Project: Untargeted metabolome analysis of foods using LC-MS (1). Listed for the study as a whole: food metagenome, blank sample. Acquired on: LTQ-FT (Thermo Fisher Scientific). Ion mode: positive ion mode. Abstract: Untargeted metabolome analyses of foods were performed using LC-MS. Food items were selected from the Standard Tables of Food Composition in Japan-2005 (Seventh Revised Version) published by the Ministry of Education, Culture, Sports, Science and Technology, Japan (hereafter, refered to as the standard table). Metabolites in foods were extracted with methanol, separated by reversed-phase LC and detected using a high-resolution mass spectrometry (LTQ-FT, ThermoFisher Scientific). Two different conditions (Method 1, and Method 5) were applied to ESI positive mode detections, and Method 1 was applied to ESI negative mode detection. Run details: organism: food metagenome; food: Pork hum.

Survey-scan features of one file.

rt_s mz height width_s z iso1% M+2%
2660 1056.033 1.7e6 20 2 121 -
2660 538.361 3.5e5 25 - - -
2675 893.933 2.5e5 21 - - -
2680 927.797 5.2e5 15 - - -
2680 927.959 3.8e5 20 - - -
2680 821.471 3.3e5 20 1 45 -
2680 798.125 3.0e5 20 - - -
2700 828.121 5.7e5 19 3 139 -
2700 562.344 2.6e5 29 2 58 -
2700 918.940 2.6e5 19 - - -
2710 871.135 2.4e6 25 3 143 -
2710 689.400 4.8e5 20 2 82 -
2715 1093.558 7.2e5 15 - - -
2715 1078.802 3.1e5 20 2 106 -
2715 772.892 3.0e5 24 2 74 -
2720 503.119 3.1e6 24 1 28 6
2720 1093.805 4.2e5 19 - - -
2720 947.459 3.8e5 19 - - -
2720 834.961 3.4e5 14 2 91 -
2725 584.357 2.9e5 24 2 62 -
2725 1039.779 2.8e5 14 - - -
2725 1095.510 2.7e5 30 - - -
2729 945.779 1.7e6 15 3 87 -
2729 533.130 7.5e5 20 1 21 -
2729 1418.175 4.0e5 15 2 95 -
2729 874.510 3.0e5 15 - - -
2734 927.168 1.2e6 20 3 149 -
2734 576.351 7.8e5 20 2 63 -
2734 848.028 3.2e5 16 - - -
2739 865.149 4.8e5 14 3 144 -
2739 847.627 3.1e5 19 - - -
2748 606.370 4.5e5 35 2 57 -
2748 589.343 2.6e5 20 2 54 -
2750 1269.616 1.6e6 20 1 68 27
2750 975.518 7.2e5 20 1 51 -
2750 1107.561 6.3e5 20 1 65 23
2750 1000.134 2.9e5 10 3 95 -
2755 669.868 4.2e5 14 2 69 -
2760 821.954 3.5e5 18 - - -
2760 687.393 2.7e5 17 - - -
2768 628.383 4.8e5 30 2 54 -
2768 964.539 3.7e5 16 - - -
2768 1057.555 2.8e5 22 - - -
2772 433.113 3.9e6 20 1 24 4
2772 865.222 5.6e5 16 - - -
2772 962.536 5.0e5 16 2 104 -
2772 867.717 4.6e5 25 - - -
2772 867.467 4.0e5 20 2 71 -
2780 1027.559 8.6e5 18 1 32 -
2780 1028.062 5.0e5 18 - - -
2780 779.339 2.8e5 18 - - -
2780 778.938 2.7e5 23 - - -
2784 1198.246 1.0e6 19 3 194 -
2784 807.892 7.8e5 19 2 81 -
2784 899.437 6.4e5 15 - - -
2784 899.186 5.2e5 19 - - -
2784 663.780 3.9e5 19 2 61 -
2784 898.937 3.3e5 19 - - -
2790 983.756 3.2e6 20 - - -
2790 983.957 3.1e6 20 - - -
2790 984.159 2.5e6 20 - - -
2790 983.555 2.1e6 20 - - -
2790 984.361 1.4e6 20 - - -
2790 983.359 7.7e5 20 - - -
2790 650.397 5.3e5 23 2 62 -
2790 633.369 2.5e5 23 2 53 -
2795 940.737 7.7e5 13 - - -
2795 940.937 7.4e5 13 - - -
2795 941.139 5.0e5 13 - - -
2800 1023.979 2.0e6 16 - - -
2800 1276.199 4.2e5 27 - - -
2806 747.825 1.4e6 18 2 84 -
2809 672.410 5.7e5 21 2 67 -
2809 681.167 4.7e5 29 1 33 -
2809 966.547 4.7e5 17 - - -
2809 966.749 3.5e5 14 - - -
2809 966.340 3.3e5 14 - - -
2817 1253.271 3.0e5 15 - - -
2829 776.141 7.0e5 19 - - -
2829 775.941 6.9e5 13 - - -
2829 775.741 6.1e5 19 - - -
2829 969.427 4.8e5 19 - - -
2829 694.423 4.6e5 22 2 76 -
2829 969.161 2.5e5 24 - - -
2834 963.953 6.9e5 20 - - -
2834 956.512 5.6e5 26 - - -
2834 601.317 2.5e5 20 - - -
2839 745.941 6.9e5 21 2 70 -
2839 956.764 5.9e5 20 2 85 -
2839 892.007 4.9e5 21 - - -
2845 716.436 3.2e5 21 2 66 -
2860 975.948 3.3e5 15 2 93 -
2863 1035.296 3.6e5 16 2 118 -
2863 661.873 2.6e5 12 2 67 -
2866 945.502 2.7e5 15 - - -
2868 1128.490 1.6e6 16 - - -
2868 1128.111 1.1e6 25 - - -
2868 1107.562 7.9e5 16 1 59 -
2868 1035.546 4.0e5 16 2 100 -
2887 941.039 1.8e6 16 2 107 -
2887 795.476 9.5e5 18 2 97 -
2887 627.694 5.6e5 18 3 120 -
2887 650.851 4.1e5 18 2 73 -
2887 1032.055 2.5e5 20 - - -
2894 998.527 2.6e5 20 2 126 -
2896 1088.830 5.5e5 17 2 107 -
2896 730.953 4.7e5 13 2 90 -
2896 865.466 2.7e5 18 3 101 -
2898 1089.075 7.3e5 12 2 66 -
2900 897.912 2.6e5 12 - - -
2900 843.093 2.5e5 73 - - -
2902 898.115 3.1e5 8 - - -
2902 1143.407 3.0e5 19 - - -
2904 1121.888 6.8e5 14 2 77 -
2904 1122.138 6.3e5 7 - - -
2904 897.712 3.1e5 12 - - -
2905 1010.285 2.5e5 16 - - -
2908 471.282 6.0e5 17 1 22 -
2922 752.361 8.5e5 15 2 77 -
2922 459.129 4.7e5 15 1 22 -
2933 997.582 3.0e5 18 - - -
2938 643.381 6.4e5 15 1 41 -
2940 656.315 1.0e6 19 2 66 -
2940 1311.624 1.0e6 16 1 72 -
2942 975.517 9.1e5 19 1 53 -
2944 1139.111 3.0e5 20 2 92 -
2951 773.347 3.6e5 19 - - -
2951 773.147 3.1e5 16 - - -
2951 966.684 2.8e5 16 - - -
2951 966.434 2.7e5 16 - - -
2955 1107.558 3.5e5 22 1 64 -
2955 773.547 3.2e5 16 - - -
2963 780.434 3.8e5 16 2 76 -
2970 519.113 9.9e6 21 1 28 6
2970 1037.221 7.4e5 18 1 53 21
2981 570.340 4.0e5 28 1 29 -
2990 938.008 3.5e5 18 - - -
2999 1054.119 5.7e5 15 1 91 -
2999 703.082 5.2e5 20 3 132 -
2999 975.517 4.3e5 20 1 56 -
2999 1353.636 4.1e5 15 - - -
3034 841.446 3.8e5 18 2 102 -
3037 1251.638 4.6e5 23 1 69 -
3040 776.925 4.3e5 19 2 97 -
3040 685.428 2.6e5 22 1 42 -
3043 1045.071 2.5e5 13 2 103 -
3066 975.517 2.6e5 18 1 50 19
3069 1149.569 6.1e5 18 1 70 25
3069 1107.560 4.4e5 18 1 59 21
3069 575.288 2.9e5 18 2 54 -
3070 813.464 4.4e5 18 1 45 12
3079 726.402 4.2e5 18 2 94 -
3101 945.507 3.1e5 23 1 60 23
3101 943.527 2.8e5 23 1 53 -
3103 1337.638 3.6e5 23 1 69 29
3106 1121.571 2.8e5 20 1 60 19
3111 752.105 2.6e5 18 3 147 -
3132 677.320 1.7e6 18 2 72 -
3132 975.517 1.7e6 18 1 55 18
3132 1353.636 9.0e5 15 1 83 31
3132 1354.139 3.4e5 15 2 220 -
3156 850.990 5.9e5 21 2 105 -
3171 975.515 8.6e5 18 1 53 18
3173 669.322 4.1e5 24 2 62 -
3174 959.521 4.7e5 18 1 54 19
3192 706.322 2.5e5 16 2 71 -
3208 975.515 7.8e5 19 1 54 19
3208 932.195 5.6e5 20 3 186 -
3208 1395.646 2.6e5 18 1 80 -
3213 475.123 1.2e6 19 1 25 5
3216 1091.563 1.2e6 18 1 59 23
3219 945.506 2.5e5 20 1 49 18
3263 959.519 7.3e5 17 1 52 16
3277 596.293 4.4e5 19 2 67 -
3279 813.463 6.8e5 20 1 50 14
3279 1191.581 6.0e5 20 1 70 25
3286 1075.568 5.9e5 17 1 56 20
3294 1107.558 9.3e5 17 1 59 23
3294 1395.647 2.4e5 15 1 71 30
3306 959.519 3.3e6 16 1 55 18
3320 1107.558 9.3e5 19 1 59 23
3320 975.515 7.5e5 18 1 55 18
3320 1395.646 4.1e5 14 1 82 35
3320 698.324 3.1e5 20 2 71 -
3344 813.463 2.9e5 19 1 49 13
3352 1033.520 4.6e5 17 1 56 21
3359 727.326 9.4e5 16 2 74 -
3369 255.065 6.0e5 20 1 17 -
3379 929.511 6.0e5 22 1 53 18
3382 1395.647 9.6e5 16 1 89 33
3385 975.514 2.7e6 20 1 54 18
3385 698.324 1.9e6 20 2 74 -
3385 1107.530 6.4e5 18 1 62 23
3385 1396.150 5.0e5 16 2 171 -
3393 719.329 4.0e5 18 2 67 -
3397 1017.525 2.8e5 22 1 57 19
3413 957.505 5.2e5 18 1 51 -
3426 813.463 3.8e5 18 1 45 14
3428 959.519 7.5e5 19 1 55 -
3428 690.326 4.5e5 19 2 72 -
